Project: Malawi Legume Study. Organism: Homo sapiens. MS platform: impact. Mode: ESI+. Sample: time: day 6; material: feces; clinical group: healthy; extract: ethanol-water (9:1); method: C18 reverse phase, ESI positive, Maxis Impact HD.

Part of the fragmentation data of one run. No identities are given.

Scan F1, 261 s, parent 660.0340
133.0820:999 89.0576:905 177.1065:709 144.0734:325 221.1339:310 102.0649:302 124.0768:268 166.0858:255 146.0878:249 80.0518:237 657.3463:231 657.1935:217 210.1114:192 168.1018:186 188.0983:182 87.0420:173 232.1252:161 657.0205:150 117.0878:147 657.5277:140 276.1501:129 254.1342:120

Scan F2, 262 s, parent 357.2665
357.2661:999 135.1131:121 257.2153:104 147.1144:94 133.0963:84 339.2188:84 109.0932:67 175.1433:67 161.1272:64 336.9764:64 341.0762:60 355.2512:60 196.9405:57 247.1553:57 135.0818:55 275.1898:55 166.0871:54 147.0936:52 317.0833:52 223.0950:50 191.9924:49 211.0873:49

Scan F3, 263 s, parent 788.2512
133.0820:999 89.0566:840 177.1064:786 146.0893:493 124.0782:428 87.0412:380 199.1181:353 221.1327:353 265.1559:252 80.0524:224 117.0864:217 102.0629:201 190.1132:186 188.0961:172 134.0877:149 131.0646:147 144.0735:99 784.2303:86 212.1269:79 283.1716:78 415.2408:77 133.0435:74

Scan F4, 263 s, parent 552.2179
133.0825:999 89.0573:632 177.1070:593 124.0779:577 102.0655:330 146.0900:326 155.0961:288 80.0515:239 221.1325:213 87.0426:151 188.0965:141 529.2004:131 199.1196:124 168.1036:98 144.0744:88 117.0881:87 134.0856:86 175.0914:82 190.1144:72 243.1464:67 210.1074:63 493.1821:63

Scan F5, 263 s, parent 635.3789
133.0823:999 89.0569:660 177.1067:636 146.0909:340 102.0649:320 124.0775:316 221.1330:313 87.0406:301 199.1220:230 210.1106:190 155.0952:158 80.0513:122 265.1585:120 243.1450:115 168.1032:114 117.0870:113 188.0992:102 166.0822:96 134.0835:80 161.1148:77 144.0751:76 232.1191:76

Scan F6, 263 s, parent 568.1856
133.0823:999 89.0574:818 177.1064:628 124.0772:585 146.0900:388 102.0645:382 80.0527:291 155.0949:276 221.1322:203 168.1025:200 87.0414:196 199.1210:192 144.0724:132 166.0858:128 117.0867:91 188.1006:89 265.1581:80 190.1134:75 175.0919:71 232.1258:59 90.0602:54 111.0692:53

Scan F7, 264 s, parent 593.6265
133.0833:999 89.0576:846 177.1089:571 124.0780:442 146.0896:335 102.0653:311 221.1329:300 80.0530:216 155.0960:188 199.1212:177 168.1024:174 87.0421:165 166.0873:159 188.0995:151 144.0735:112 210.1101:101 265.1589:98 175.0913:92 190.1143:90 232.1223:63 117.0888:59 219.1126:57

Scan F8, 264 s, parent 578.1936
133.0830:999 89.0568:942 177.1077:562 124.0780:465 146.0905:345 102.0648:340 155.0949:273 80.0525:238 221.1323:230 166.0875:170 199.1214:159 168.1013:150 87.0421:142 117.0866:118 144.0766:113 232.1262:112 175.0906:104 188.0996:92 190.1161:91 107.0686:90 131.0676:87 265.1552:86

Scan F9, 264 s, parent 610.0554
133.0827:999 89.0573:876 177.1083:828 124.0784:473 102.0654:361 144.0743:338 155.0956:284 221.1333:253 146.0897:246 166.0853:214 188.0990:211 87.0408:209 199.1208:157 80.0522:146 232.1233:145 168.1045:139 210.1113:130 117.0884:127 190.1146:105 113.0574:94 251.0770:92 254.1355:89

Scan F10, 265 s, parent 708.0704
89.0578:999 133.0834:839 177.1075:506 124.0774:385 221.1332:338 146.0908:317 102.0657:314 265.1618:164 232.1252:162 188.0989:156 199.1223:156 144.0719:151 80.0525:124 87.0426:124 190.1168:123 117.0879:120 155.0953:102 254.1367:102 287.1671:90 210.1172:86 168.1027:85 243.1468:84

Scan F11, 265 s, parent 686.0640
133.0831:999 89.0573:827 124.0784:431 177.1072:420 102.0657:336 221.1343:319 146.0904:277 87.0414:185 265.1579:163 155.0951:162 199.1171:135 243.1481:135 117.0865:128 166.0871:104 168.1018:99 276.1491:86 144.0740:74 131.0683:69 188.0970:63 80.0530:59 115.0717:58 302.1608:58

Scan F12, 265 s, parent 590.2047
133.0826:999 89.0574:799 177.1084:469 124.0776:383 80.0530:356 146.0920:345 102.0651:316 155.0973:240 221.1346:239 199.1187:175 168.1014:172 166.0861:134 87.0414:123 117.0863:90 188.1002:89 343.1582:80 265.1604:77 232.1305:75 134.0887:73 131.0683:63 164.1000:56 144.0751:51

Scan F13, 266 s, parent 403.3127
385.3015:999 403.3143:500 386.3036:406 367.2891:185 241.1903:184 121.0992:178 173.1275:129 119.0818:119 171.1129:106 159.1142:99 255.2024:98 349.2838:98 253.1865:92 187.1445:82 239.1689:78 185.1314:72 275.1969:72 157.0964:70 323.2597:67 225.1587:66 277.2149:64 197.1332:63

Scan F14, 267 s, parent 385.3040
385.3001:999 349.2785:206 147.1185:146 159.1135:137 282.2261:123 253.1924:114 170.1003:105 107.0836:96 135.1148:90 157.0900:87 164.1057:83 161.1264:81 109.0980:78 95.0844:69 227.2894:67 367.2877:63 151.1115:61 241.1988:61 153.0365:60 278.2003:60 255.2031:58 337.1112:58

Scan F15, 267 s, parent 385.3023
385.2997:999 367.2958:347 95.0809:190 81.0688:153 199.1541:153 147.0904:147 275.1909:147 266.1309:125 241.1865:122 121.0931:119 187.1377:119 213.1520:119 347.1282:119 114.0991:115 253.1892:115 301.0260:109 309.1466:109 92.9634:106 190.1774:106 85.0247:103 382.2410:103 278.2282:100

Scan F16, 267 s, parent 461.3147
461.3120:999 409.2586:131 458.2958:123 451.2678:82 177.1072:76 319.2756:76 113.0721:72 421.9505:71 150.0867:67 272.1141:67 378.7141:65 215.1735:61 183.9296:59 199.1257:59 442.2033:57 102.0516:55 423.1647:55 89.0527:53 314.0969:53 332.1722:53 344.1613:53 208.0661:51

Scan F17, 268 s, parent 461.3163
461.3123:999 346.0699:131 409.2871:131 452.7975:115 458.8527:115 409.1221:112 440.0286:112 89.0601:109 179.1386:109 344.1922:109 344.2546:102 431.5268:102 128.0678:96 282.1535:96 403.1510:96 322.9025:93 173.0083:89 268.9462:89 95.0802:86 146.0890:86 378.7726:86 197.0711:83

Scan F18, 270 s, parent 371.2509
371.2510:999 353.2408:223 335.2318:59 354.2445:43 265.1917:35 199.1431:28 245.1476:28 145.0996:27 355.2537:24 211.1447:23 159.1124:22 173.1276:21 197.1268:20 209.1287:20 171.1137:20 259.1650:20 237.1582:19 119.0827:17 283.2000:16 252.1809:16 157.0970:15 183.1131:15

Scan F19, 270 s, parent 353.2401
353.2404:999 119.0799:182 279.1668:154 211.1447:145 335.2279:135 157.0997:115 133.0995:107 225.1637:107 169.1012:102 223.1421:102 311.1890:94 243.1741:86 185.1289:84 173.1315:80 147.0801:74 271.1575:70 293.1907:70 201.1724:68 237.1533:68 271.9146:68 295.1951:68 299.0914:65

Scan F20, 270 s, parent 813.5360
371.2508:999 373.2645:305 353.2405:301 372.2538:285 389.2639:133 813.5345:112 355.2563:81 390.2670:68 354.2423:52 335.2351:51 374.2676:43 429.2550:37 356.2561:34 425.2774:30 463.2221:30

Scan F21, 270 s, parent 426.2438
371.2502:999 426.2440:361 353.2390:250 424.2977:190 373.2654:173 355.2553:172 372.2525:168 354.2428:129 417.2357:121 335.2306:102 211.1443:79 161.1304:64 374.2754:52 247.1641:50 299.1266:44 159.1120:40 217.1513:39 245.1481:37 197.1307:36 229.1593:33 400.1582:32 135.1163:32

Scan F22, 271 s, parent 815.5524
373.2662:999 355.2557:843 371.2524:320 356.2590:249 374.2674:213 372.2538:92 353.2396:76 799.5563:70 247.1616:65 815.5520:64 391.2751:60 199.1428:56 245.1485:46 213.1601:40 185.1310:40 800.5601:35 261.1775:34 389.2629:34 207.1319:31

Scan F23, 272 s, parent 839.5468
431.2679:999 432.2713:248 839.5479:198 355.2560:124 449.2784:73 356.2590:63 632.3997:45 373.2659:42 465.2423:41 433.2753:36 632.9028:35

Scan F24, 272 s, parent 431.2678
431.2677:999 355.2556:133 356.2598:103 411.2134:52 429.2247:49 412.2176:42 357.2608:21 393.2052:15 377.2431:13 159.1101:12 410.7484:9 245.1467:9 213.1558:9 254.1967:9 374.2670:9 394.2049:9 239.1735:8 428.7659:8 373.2766:7 247.1663:7 121.0995:7 199.1429:6

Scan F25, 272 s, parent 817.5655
355.2558:999 373.2658:739 817.5659:293 356.2591:255 374.2691:195 799.5560:89 391.2760:70 800.5593:48 245.1483:41 213.1592:41 337.2454:38 357.2614:33

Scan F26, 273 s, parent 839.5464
431.2680:999 432.2717:264 839.5483:250 355.2557:113 449.2770:63 356.2598:54 632.4013:53 373.2667:47 433.2749:43 632.9012:42 465.2430:39 374.2691:34

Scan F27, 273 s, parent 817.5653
355.2560:999 373.2659:717 817.5660:322 356.2591:260 374.2692:194 799.5573:96 391.2760:67 800.5585:52 245.1481:42 213.1592:39 337.2456:37 357.2618:32

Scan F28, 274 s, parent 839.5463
431.2680:999 432.2713:223 839.5478:188 355.2556:98 356.2596:62 449.2786:60 632.3999:44 433.2735:38 373.2651:36 465.2436:34

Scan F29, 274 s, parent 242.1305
242.1321:999 224.1213:864 233.1244:719 206.1129:224 159.1154:197 177.0807:172 170.0744:154 107.0845:140 196.0965:137 131.0824:127 219.0677:127 200.0852:118 181.0540:116 207.1125:110 215.0659:110 183.0808:108 186.0975:108 197.1033:108 145.1005:100 116.0625:94 144.0596:94 161.0740:92

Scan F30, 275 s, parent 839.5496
431.2680:999 432.2716:264 839.5472:259 355.2572:92 449.2768:74 356.2610:64 433.2745:55 632.9012:36 374.2683:36 632.3948:32 373.2704:31 818.5645:30

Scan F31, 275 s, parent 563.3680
563.3641:999 133.0842:76 515.2244:63 489.2152:45 429.2237:40 462.2832:40 543.2422:40 504.2486:36 177.1090:33 507.1601:31 561.5345:31 144.0745:30 219.1064:29 541.7694:29 89.0580:28 516.7700:28 152.0206:28 155.0931:28 267.7917:27 326.0387:27 449.2468:27 470.2492:27

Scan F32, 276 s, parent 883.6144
475.3297:999 431.2675:294 476.3387:193 883.6199:140 373.2698:133 355.2592:106 473.3108:86 796.4138:63 473.2827:57 651.3869:57 429.2231:54 856.5061:54 785.0036:51 823.1608:51 632.4321:50 881.6733:50 447.2328:48 474.2032:48 588.1956:48 432.2641:47 570.8560:47 781.7097:47

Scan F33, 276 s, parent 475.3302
475.3312:999 431.2643:195 437.7731:166 355.2449:145 393.2078:126 473.3051:103 143.1068:83 237.0188:81 432.2708:79 466.2516:75 437.2599:74 447.2361:74 156.0786:72 434.2604:72 344.1308:68 448.1384:64 465.2371:64 337.2504:62 432.2356:62 149.0685:60 454.2133:60 454.2553:60

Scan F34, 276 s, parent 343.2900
240.2276:999 241.2309:131 343.2930:128 328.2531:43 284.1490:35 85.0263:34 232.0904:34 324.1112:34 225.1550:31

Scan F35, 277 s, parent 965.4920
965.4937:999 507.1243:192 445.1266:102 962.4882:88 331.0945:64 508.1161:57 962.9785:42 963.4908:35 427.1174:34 129.0525:34 446.1385:33 573.2590:33 234.2271:31 574.2703:31 500.7693:29 415.1111:27 555.2513:25 355.2583:25 507.0621:24 416.1226:24 481.3532:24 491.2411:24

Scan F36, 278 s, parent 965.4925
965.4937:999 507.1236:150 331.0908:110 445.1282:103 963.5280:78 962.4939:70 415.1182:67 427.1113:63 962.9777:55 508.1410:40 379.0818:35 489.1208:34 328.1628:32 200.9436:31 246.0317:29 428.1199:29 573.2577:29 332.1097:29 495.6784:29 271.0948:26 525.1211:26 217.0232:26

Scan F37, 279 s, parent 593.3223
303.1629:999 180.0991:951 468.2387:220 593.3226:187 343.1556:182 344.1628:146 304.1703:124 181.1051:122 124.0726:94 591.3033:90 469.2403:74 345.1691:65 573.2642:62 555.2450:58 133.0848:49 301.1448:44 166.0896:40 140.0631:39 285.1535:38 574.2667:37 177.1158:37 164.0673:35

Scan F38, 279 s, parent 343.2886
240.2286:999 343.2898:160 241.2340:148 183.1683:73 163.0696:70 97.1014:65 242.2386:61 324.1240:52 85.0255:44 231.1300:44 265.1151:44 326.1742:43 83.0184:40 145.1010:37 99.9854:36 295.1642:36 327.1576:36 263.1544:35 133.0899:34 129.0971:32 228.9311:32 135.1153:30

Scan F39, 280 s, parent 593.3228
303.1646:999 180.0984:796 593.3235:250 468.2410:208 304.1679:196 343.1593:124 181.1017:84 344.1631:67 124.0736:62 469.2394:50 164.0675:43 591.3031:39 301.1466:37

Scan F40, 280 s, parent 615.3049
615.3029:999 313.1461:971 325.1473:299 202.0805:272 177.1083:188 493.1893:187 511.1956:162 413.2218:132 314.1454:113 490.2310:100 303.1603:98 431.2450:97 383.3246:90 395.2204:87 512.2081:85 180.1008:82 89.0590:78 134.0904:77 184.0683:77 168.1074:75 221.1626:75 190.9531:70

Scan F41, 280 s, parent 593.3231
303.1650:999 180.0982:630 593.3226:253 304.1673:187 468.2401:158 343.1589:142 181.1024:85 124.0738:67 344.1642:64 469.2451:52 164.0666:43

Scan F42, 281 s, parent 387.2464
387.2445:999 369.2374:885 311.1938:163 233.1481:146 312.2001:111 195.1151:98 370.2389:98 183.1142:93 209.1395:92 131.0818:78 305.2151:75 310.1810:70 276.1855:68 210.1377:67 385.2327:67 160.1167:65 325.2121:64 289.1908:62 135.1131:61 157.0469:56 333.2219:55 177.1658:53

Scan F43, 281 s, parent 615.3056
615.3023:999 313.1448:929 202.0799:464 325.1458:302 314.1472:149 413.2305:127 511.1936:110 366.1509:89 190.0800:85 303.1672:83 190.9457:72 513.1907:72 383.3167:71 117.0893:64 395.2115:62 552.2184:60 120.0480:57 553.2141:56 89.0441:55 323.1361:51 326.1437:51 556.5845:51

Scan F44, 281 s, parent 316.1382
180.0975:999 149.0571:987 240.0513:382 255.1533:266 303.1619:220 222.0388:168 121.0838:150 178.0525:128 237.1364:125 162.0920:107 187.0717:107 181.0738:95 212.0504:89 285.1633:89 188.0311:86 274.1401:86 309.1605:82 93.0675:76 107.0844:76 207.0131:73 124.0734:70 214.0688:70

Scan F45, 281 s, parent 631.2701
631.2736:999 365.1342:323 133.0822:253 347.1215:178 102.0653:168 124.0732:138 364.6900:130 348.1313:113 474.0315:113 366.1285:108 509.1585:108 295.1438:98 629.3231:98 177.0996:95 341.1097:93 474.3102:93 214.8096:90 318.3199:90 213.9759:88 303.1710:85 359.1581:85 482.0302:85

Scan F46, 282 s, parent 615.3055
615.3016:999 313.1455:415 511.1920:291 202.0780:270 325.1473:251 529.2039:182 89.0573:168 413.2270:145 552.2238:141 180.0991:134 431.2425:129 314.1523:127 493.1931:127 133.0834:122 613.2795:120 395.2169:113 210.1121:102 203.0815:99 245.1290:97 172.9394:95 351.1802:92 383.3250:92

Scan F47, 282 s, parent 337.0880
180.0979:999 304.1707:643 240.0485:582 242.0635:539 250.8152:382 258.0591:382 307.6734:365 316.1390:365 166.0832:347 177.0937:339 197.1007:313 316.1065:295 121.0882:287 305.1888:278 335.1185:278 138.0837:269 221.0423:269 312.7697:269 274.1405:252 158.0264:243 329.1004:243 332.2051:243

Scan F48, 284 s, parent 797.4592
797.4580:999 441.3626:934 423.3571:595 141.0150:268 599.3874:249 424.3530:196 203.1758:192 600.3826:186 163.0594:154 201.1615:135 442.3720:132 229.1869:122 339.0854:118 617.3820:118 95.0830:101 124.1185:98 163.1449:95 383.3233:95 121.0995:92 636.4117:91 159.0289:90 175.1457:88

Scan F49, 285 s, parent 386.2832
386.2833:999 95.0837:115 341.0828:93 309.1369:91 81.0648:86 193.1166:86 207.1784:77 357.1507:74 107.0829:72 126.0128:67 144.9987:67 150.1425:67 163.0071:67 213.9453:67 313.2332:67 143.1157:65 175.1398:65 267.0599:65 299.9139:62 243.1700:60 340.9433:57 346.3787:57

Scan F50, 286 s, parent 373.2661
355.2560:999 373.2636:480 356.2629:275 355.1777:116 357.2697:106 163.1084:100 371.2752:88 198.1349:83 289.2587:83 225.1621:75 258.8861:69 340.9894:69 292.2674:65 340.0845:65 267.2092:63 269.1353:63 261.8899:59 326.8947:59 196.1174:57 371.2471:57 159.1087:55 189.1248:55

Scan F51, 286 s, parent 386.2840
386.2828:999 312.0513:110 346.9031:110 373.2699:104 183.1743:94 365.0640:94 241.0885:91 328.1417:91 164.9193:88 272.0927:88 287.0890:85 318.0981:82 162.1155:79 215.0594:79 249.0223:79 94.8662:76 95.0787:76 261.1229:76 287.0334:76 246.9230:73 265.9504:73 83.0823:70

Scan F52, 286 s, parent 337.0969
337.1004:999 316.1400:102 303.1702:73 189.0479:64 180.0992:53 152.9519:52 136.9203:49 239.0388:45 329.1104:45 288.0717:44 211.1070:41 213.8961:39 223.0806:39 126.0859:35 214.0765:33 287.8452:33 319.0431:33 335.0887:31 152.9774:29 163.1231:27 196.0611:27 207.0941:24

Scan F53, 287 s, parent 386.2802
335.2317:999 109.0960:975 378.2398:926 242.9475:877 309.0811:755 344.2678:755 355.1494:755 203.1687:731 325.0235:731 227.1749:707 357.2260:707 365.0920:707 183.1714:682 198.0605:682 85.0234:658 362.0126:658 378.0333:633 161.1293:609 99.0426:585 121.0614:585 133.0992:585 159.0195:585

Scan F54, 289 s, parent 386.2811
386.2827:999 351.2554:133 369.2753:133 351.7776:120 317.1602:117 281.0963:114 303.9064:114 326.6698:110 183.1707:107 85.0263:101 220.1223:97 144.0956:94 195.1234:94 239.1755:91 243.0276:91 273.1338:91 275.0816:88 359.1293:88 101.0556:84 158.0893:84 205.0677:84 240.1259:84

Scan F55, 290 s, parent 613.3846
383.3207:999 384.3312:868 401.3378:430 365.3122:397 133.0836:256 201.1590:251 355.3318:246 141.0185:220 413.2302:220 577.3786:184 161.1263:182 175.1498:179 215.1712:170 366.3215:165 559.3568:143 159.0272:139 595.3578:124 127.1109:122 511.1940:122 592.7939:120 403.1638:117 172.9379:115

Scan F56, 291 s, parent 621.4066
621.4087:999 539.9963:468 477.9837:320 558.0053:300 475.9849:259 413.9684:231 245.9310:215 331.9482:214 393.9638:195 269.9315:180 247.9275:172 212.9140:143 287.9431:130 285.9479:125 246.9144:121 244.9236:115 455.9752:111 351.9565:106 353.9511:106 267.9365:95 288.9870:95 243.9352:94

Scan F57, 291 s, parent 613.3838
383.3213:999 365.3171:500 401.3300:401 141.0173:235 577.3541:220 511.1838:188 384.3233:181 415.2288:146 190.1366:140 133.0804:137 577.4099:127 218.9059:121 560.3560:121 386.3405:118 413.2415:115 155.0945:108 562.2408:105 608.5226:105 177.1073:102 227.1371:102 527.5719:102 560.7976:102

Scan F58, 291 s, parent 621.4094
621.4078:999 539.9981:282 245.9314:165 246.9139:135 331.9472:119 269.9329:116 393.9615:116 287.9435:112 477.9761:109 289.9355:96 274.9283:89 455.9858:88 307.9477:78 558.0005:78 125.9895:70 243.9390:69 210.9158:67 475.9862:67 351.9554:63 288.9258:61 415.9677:60 285.9483:59

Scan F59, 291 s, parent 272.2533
254.2431:999 255.2484:134 240.1487:97 253.1395:95 236.2363:89 249.1616:89 262.1478:89 255.2714:87 231.1441:80 187.1011:70 257.1148:64 137.0560:58 151.1449:58 96.0700:56 103.0343:54 225.2397:54 215.1481:49 237.2162:49 192.9051:47 242.0114:45 128.1284:43 227.1765:43

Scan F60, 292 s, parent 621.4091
621.4091:999 539.9983:256 477.9785:192 393.9662:150 245.9352:136 475.9902:135 455.9831:128 331.9477:124 287.9429:102 413.9728:97 248.9117:95 558.0038:94 311.9438:93 204.9723:91 247.9301:88 243.9357:74 274.9342:68 267.9361:66 288.9280:64 351.9422:62 289.9370:59 125.9892:57
